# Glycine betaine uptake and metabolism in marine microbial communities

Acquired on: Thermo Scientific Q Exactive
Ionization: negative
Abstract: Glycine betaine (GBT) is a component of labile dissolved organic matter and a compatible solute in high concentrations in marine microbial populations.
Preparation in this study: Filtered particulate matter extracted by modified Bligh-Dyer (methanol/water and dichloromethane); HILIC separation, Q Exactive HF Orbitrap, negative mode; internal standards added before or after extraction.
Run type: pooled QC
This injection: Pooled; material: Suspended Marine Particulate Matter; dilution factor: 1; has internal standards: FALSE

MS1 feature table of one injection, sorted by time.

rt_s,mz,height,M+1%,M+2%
244,103.039,1.5e5,-,-
244,102.055,1.4e5,-,-
244,94.029,1.2e5,-,-
245,120.056,5.9e5,-,-
245,157.051,5.9e5,-,-
245,105.045,5.9e5,-,-
245,130.040,5.2e5,-,-
245,118.040,5.0e5,-,-
245,146.071,2.4e5,-,-
245,72.008,1.2e5,-,-
246,281.249,8.4e4,-,-
247,100.003,1.2e5,-,-
248,159.067,4.8e5,-,-
248,90.970,1.6e5,-,-
248,560.877,1.1e5,-,-
248,87.019,8.2e4,-,-
249,92.024,8.6e5,-,-
249,120.056,6.8e5,-,-
249,65.013,6.7e5,-,-
249,105.045,6.5e5,-,-
249,121.051,6.3e5,-,-
249,133.051,6.1e5,-,-
249,186.078,5.7e5,-,-
249,123.055,5.5e5,-,-
249,171.067,5.5e5,-,-
249,134.035,5.0e5,-,-
249,131.035,4.9e5,-,-
249,150.066,4.6e5,-,-
249,147.067,4.6e5,-,-
249,163.062,4.5e5,-,-
249,136.051,4.3e5,-,-
249,110.035,4.3e5,-,-
249,82.029,4.0e5,-,-
249,122.035,3.8e5,-,-
249,68.013,3.7e5,-,-
249,138.066,3.0e5,-,-
249,111.055,2.8e5,-,-
249,175.062,2.5e5,-,-
249,162.067,2.2e5,-,-
249,173.083,2.1e5,-,-
251,87.008,1.6e5,-,-
251,129.055,9.7e4,-,-
252,239.140,1.4e5,-,-
253,61.027,2.8e5,-,-
255,215.837,1.3e5,-,-
257,311.169,2.0e5,-,-
257,61.010,1.9e5,-,-
257,316.739,1.8e5,-,-
257,95.979,1.4e5,-,-
257,74.993,1.3e5,-,-
257,60.957,3.3e5,-,-
258,60.870,7.1e5,-,-
258,61.983,4.0e5,-,-
258,60.958,2.4e5,-,-
258,129.060,1.3e5,-,-
259,95.024,1.3e5,-,-
260,248.894,3.6e5,-,-
260,161.913,3.3e5,-,-
262,61.026,2.3e5,-,-
262,250.892,2.1e5,-,-
262,231.944,1.4e5,-,-
262,316.921,1.4e5,-,-
262,325.185,1.4e5,-,-
262,186.905,1.3e5,-,-
263,63.991,3.2e5,-,-
263,62.984,2.1e5,-,-
263,401.899,1.4e5,-,-
268,72.008,1.5e5,-,-
269,115.039,3.2e5,-,-
270,227.202,1.7e5,-,-
271,194.076,1.5e5,-,-
272,61.027,3.4e5,-,-
272,61.006,2.2e5,-,-
272,65.013,1.9e5,-,-
272,336.327,9.8e4,-,-
272,87.019,9.4e4,-,-
273,228.004,2.1e5,-,-
273,117.928,1.7e5,-,-
274,60.870,7.5e5,-,-
274,129.091,1.7e5,-,-
274,61.037,1.4e5,-,-
275,132.056,7.7e5,-,-
275,95.024,1.5e5,-,-
275,100.039,1.5e5,-,-
276,123.901,9.4e4,-,-
277,92.049,1.6e5,-,-
278,114.935,5.3e5,-,-
278,61.027,2.6e5,-,-
279,281.249,1.3e5,-,-
280,102.055,9.2e4,-,-
281,61.004,2.9e5,-,-
281,99.019,1.7e5,-,-
281,154.087,1.3e5,-,-
284,61.027,2.9e5,-,-
285,96.959,1.2e5,-,-
286,171.067,6.3e5,-,-
286,120.056,5.1e5,-,-
286,145.051,4.3e5,-,-
286,121.051,4.2e5,-,-
286,157.051,4.0e5,-,-
